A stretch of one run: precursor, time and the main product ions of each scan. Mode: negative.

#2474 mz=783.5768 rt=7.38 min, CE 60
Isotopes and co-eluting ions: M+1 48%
mz = [69.0330,224.7969,353.9905,556.8834]
int = [999,493,539,571]

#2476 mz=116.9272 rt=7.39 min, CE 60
mz = [99.9244,100.9245,116.9272]
int = [999,123,133]

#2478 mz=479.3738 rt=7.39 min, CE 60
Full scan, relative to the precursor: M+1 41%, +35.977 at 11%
mz = [68.9282,76.0408,78.9919,79.9557,96.9583,151.1427,325.6829,329.7000,331.7621]
int = [555,570,579,999,814,658,672,627,693]

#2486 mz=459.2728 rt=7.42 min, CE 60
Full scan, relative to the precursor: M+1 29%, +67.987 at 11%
mz = [57.0330,69.0331,73.9450,75.9011,248.2563,345.2806]
int = [752,999,750,779,954,859]

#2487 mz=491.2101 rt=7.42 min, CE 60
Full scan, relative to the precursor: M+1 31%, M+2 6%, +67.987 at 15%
mz = [61.9868,87.9238,96.9589,104.1127,105.9141,155.0161,173.1054,214.9946,348.2342,356.3532,365.1457,394.1441,452.4099]
int = [999,541,605,509,497,545,461,519,528,483,486,482,566]

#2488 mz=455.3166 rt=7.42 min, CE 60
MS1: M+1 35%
mz = [83.0489,96.9585,109.1484,209.1488,231.2343,360.4242,422.3915,455.3151]
int = [999,793,462,540,494,512,503,827]

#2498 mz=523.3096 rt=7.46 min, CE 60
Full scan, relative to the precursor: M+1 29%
mz = [61.9867,78.0719,79.9559,80.9635,83.0490,96.9587,171.8311,208.0931,408.3585]
int = [45,30,414,49,37,999,31,39,40]

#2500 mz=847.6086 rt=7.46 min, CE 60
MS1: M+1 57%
mz = [59.9535,83.0488,86.9118,143.1625,583.9405,691.5286]
int = [669,999,700,680,864,858]

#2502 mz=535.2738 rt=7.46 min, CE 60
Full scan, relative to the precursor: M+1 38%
mz = [61.9868,79.9558,95.9512,96.9587,167.1782]
int = [105,406,121,999,68]

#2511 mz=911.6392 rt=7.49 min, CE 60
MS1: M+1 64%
mz = [83.0487,194.9091,214.1647,287.0847,344.0897,583.7841]
int = [999,537,710,560,573,658]

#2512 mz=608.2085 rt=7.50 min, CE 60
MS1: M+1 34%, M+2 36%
mz = [61.9868,63.0493,70.9092,75.0385,82.0686,96.9585,103.9189,353.9218,402.1624,532.3271]
int = [817,130,119,132,128,306,999,140,142,166]

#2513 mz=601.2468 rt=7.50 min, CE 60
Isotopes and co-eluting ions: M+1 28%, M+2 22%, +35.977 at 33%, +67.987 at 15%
mz = [61.9868,92.0094,99.9245,115.9199,401.8723,569.6476]
int = [944,550,999,747,687,760]

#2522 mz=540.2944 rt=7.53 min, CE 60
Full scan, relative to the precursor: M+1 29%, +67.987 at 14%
mz = [61.9869,78.9577,89.0888,96.9588,113.8927,115.9438,388.2866,486.3577]
int = [999,47,39,75,40,37,54,52]

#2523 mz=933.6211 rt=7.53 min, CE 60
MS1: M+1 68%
mz = [238.0863,349.1353,369.9431,521.2794,594.5373]
int = [830,811,865,979,999]

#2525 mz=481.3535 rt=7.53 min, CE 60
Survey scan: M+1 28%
mz = [77.0036,96.9586,143.9349,213.2522,271.8540,393.3174,461.7524]
int = [459,999,520,541,533,568,494]

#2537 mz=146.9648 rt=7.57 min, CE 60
mz = [61.9869,87.9237]
int = [999,43]

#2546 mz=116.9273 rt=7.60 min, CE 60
mz = [99.9244,100.9245,116.9272]
int = [999,112,153]

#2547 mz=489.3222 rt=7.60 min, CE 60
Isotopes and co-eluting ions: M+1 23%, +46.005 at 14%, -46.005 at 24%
mz = [50.4550,69.3275,69.4984,72.1451,77.4191,92.3404,97.4404,168.9815,187.3071,193.4189,236.8579,370.4214]
int = [607,704,672,743,703,999,666,693,834,863,742,731]

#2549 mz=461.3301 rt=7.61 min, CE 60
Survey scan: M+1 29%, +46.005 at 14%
mz = [78.9575,83.9002,135.1321,175.7845,282.1086,295.1784,454.4547]
int = [999,688,649,641,659,684,667]

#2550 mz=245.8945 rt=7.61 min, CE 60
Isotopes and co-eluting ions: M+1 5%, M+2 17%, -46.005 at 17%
mz = [58.2873,61.9869,71.6969,72.4879,92.3422,123.9987,128.6301,137.4990,146.2910]
int = [33,999,45,38,75,39,41,40,38]

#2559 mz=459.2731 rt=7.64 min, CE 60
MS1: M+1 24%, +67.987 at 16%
mz = [78.0688,111.0543,134.9396,212.9284]
int = [879,999,788,943]

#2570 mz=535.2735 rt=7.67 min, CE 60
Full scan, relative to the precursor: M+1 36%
mz = [61.9870,79.9557,80.9636,94.8859,95.9510,96.9586]
int = [159,667,328,149,173,999]

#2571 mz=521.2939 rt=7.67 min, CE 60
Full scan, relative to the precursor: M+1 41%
mz = [53.0433,78.9574,79.9559,83.9723,96.9587,503.0958,521.2928]
int = [69,308,999,73,845,81,137]

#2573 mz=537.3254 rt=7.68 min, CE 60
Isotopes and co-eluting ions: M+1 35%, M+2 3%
mz = [61.9869,79.9558,95.9508,96.9586,388.9176,430.8490]
int = [111,155,152,999,32,31]

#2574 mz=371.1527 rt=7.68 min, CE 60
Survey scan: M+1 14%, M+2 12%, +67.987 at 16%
mz = [50.0028,74.9802,90.0130,99.9244,115.9193,116.9274]
int = [107,118,112,999,135,511]

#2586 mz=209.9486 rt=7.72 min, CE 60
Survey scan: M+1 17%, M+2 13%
mz = [52.2910,52.4474,56.8609,59.4847,61.9869,66.1749,66.7261,78.3192,88.8218,92.3402,93.2206,175.1013]
int = [32,33,37,36,999,37,36,35,40,50,39,38]

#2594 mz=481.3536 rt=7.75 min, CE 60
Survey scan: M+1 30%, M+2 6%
mz = [79.9558,95.9510,96.9585,120.0844,154.9394]
int = [437,389,999,191,228]

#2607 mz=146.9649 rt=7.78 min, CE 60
mz = [61.9870,87.9240]
int = [999,68]

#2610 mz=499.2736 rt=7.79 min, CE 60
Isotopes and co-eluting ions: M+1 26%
mz = [61.9869,70.9324,79.9558,95.9509,96.9587,113.8731,168.8024]
int = [33,32,262,33,999,32,33]

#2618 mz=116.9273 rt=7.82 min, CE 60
mz = [99.9244,100.9244,116.9273]
int = [999,111,133]

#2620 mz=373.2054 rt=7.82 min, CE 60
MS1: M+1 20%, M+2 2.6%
mz = [79.9559]
int = [999]

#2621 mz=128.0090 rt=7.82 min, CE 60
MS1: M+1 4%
mz = [51.5408,56.1653,92.3426,104.2723]
int = [132,167,999,176]

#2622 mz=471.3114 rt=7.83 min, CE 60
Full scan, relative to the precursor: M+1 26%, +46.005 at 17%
mz = [54.3834,58.3811,77.7161,92.3448,114.3993,117.4217,132.0968,142.1976,222.7021,359.3857,427.0793]
int = [205,256,229,999,249,274,250,252,259,312,290]

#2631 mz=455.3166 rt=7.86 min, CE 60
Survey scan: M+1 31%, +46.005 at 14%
mz = [61.9870,84.1493,91.3378,92.3447,95.3883,108.5664,308.8609]
int = [208,208,239,999,216,225,244]

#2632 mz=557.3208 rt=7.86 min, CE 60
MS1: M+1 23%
mz = [61.9869]
int = [999]

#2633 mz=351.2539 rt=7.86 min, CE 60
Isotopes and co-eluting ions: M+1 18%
mz = [54.9730,69.0913,96.0526,109.9538,132.1001,136.9450,272.0716,275.2838,326.9969]
int = [687,874,829,876,984,932,867,871,999]

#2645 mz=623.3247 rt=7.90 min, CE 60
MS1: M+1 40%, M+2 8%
mz = [79.9557,95.9508,96.9586,110.9305,214.1998,521.2521]
int = [999,947,788,205,203,231]

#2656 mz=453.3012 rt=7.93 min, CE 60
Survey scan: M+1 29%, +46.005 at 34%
mz = [77.4490,85.7275,92.3419,198.3580,219.9883]
int = [157,166,999,176,220]

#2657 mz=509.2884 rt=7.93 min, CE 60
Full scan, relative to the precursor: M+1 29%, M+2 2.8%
mz = [50.9050,68.0705,78.9576,79.9559,96.9588,97.8735,145.8360,291.7553]
int = [51,72,999,83,105,61,68,68]

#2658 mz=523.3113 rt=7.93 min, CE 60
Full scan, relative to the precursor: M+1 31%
mz = [61.9789,61.9868,79.9559,96.9590,99.9964,211.9586,374.1944,412.4522]
int = [106,152,142,999,93,106,113,115]

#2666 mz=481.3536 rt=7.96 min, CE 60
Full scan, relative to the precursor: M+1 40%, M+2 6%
mz = [91.9425,96.9587,101.9791,142.9197,383.3241]
int = [731,999,837,838,822]

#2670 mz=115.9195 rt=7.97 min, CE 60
mz = [99.9244,100.9245,115.9193]
int = [999,32,92]

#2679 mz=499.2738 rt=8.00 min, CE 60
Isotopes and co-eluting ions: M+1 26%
mz = [79.9561,80.9634,96.9587,445.2044]
int = [213,41,999,31]

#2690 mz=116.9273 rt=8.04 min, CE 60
mz = [99.9244,100.9244,116.9272]
int = [999,119,155]

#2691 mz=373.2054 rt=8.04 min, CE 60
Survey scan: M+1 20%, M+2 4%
mz = [79.9559]
int = [999]

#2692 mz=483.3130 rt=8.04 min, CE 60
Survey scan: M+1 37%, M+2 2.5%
mz = [101.9356,158.9008,385.4482,472.6887]
int = [824,838,999,941]

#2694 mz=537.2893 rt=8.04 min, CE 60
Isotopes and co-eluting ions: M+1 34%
mz = [61.9868,79.9558,80.9636,95.9509,96.9586,100.1073,216.0532]
int = [48,212,74,196,999,44,40]

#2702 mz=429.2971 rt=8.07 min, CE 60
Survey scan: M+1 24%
mz = [63.9599,63.9940,67.9437,140.0012,150.1361,167.0526,248.9305]
int = [891,757,853,956,860,868,999]

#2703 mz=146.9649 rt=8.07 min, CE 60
mz = [61.9869,87.9239]
int = [999,46]

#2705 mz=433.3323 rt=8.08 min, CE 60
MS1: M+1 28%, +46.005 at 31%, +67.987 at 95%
mz = [71.8724,74.5322,92.3412,132.7689,142.6381,152.2444,176.4048,255.3318,322.0794,336.8959]
int = [180,187,999,219,225,225,270,230,222,261]

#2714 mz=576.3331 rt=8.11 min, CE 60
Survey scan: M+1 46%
mz = [61.9865,140.0494,142.0650,447.5140,521.4003,549.5373]
int = [103,999,213,113,129,166]

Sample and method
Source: Rattus norvegicus
Instrument: Thermo Q Exactive Orbitrap
Health: CCl4-induced liver fibrosis
Time: 2 weeks
Material: feces
Treatment: Rhododendron molle extract
Sample: chromatography: Reversed phase; ACQUITY UPLC HSS T3 (100 x 2.1mm, 1.8um)
Study: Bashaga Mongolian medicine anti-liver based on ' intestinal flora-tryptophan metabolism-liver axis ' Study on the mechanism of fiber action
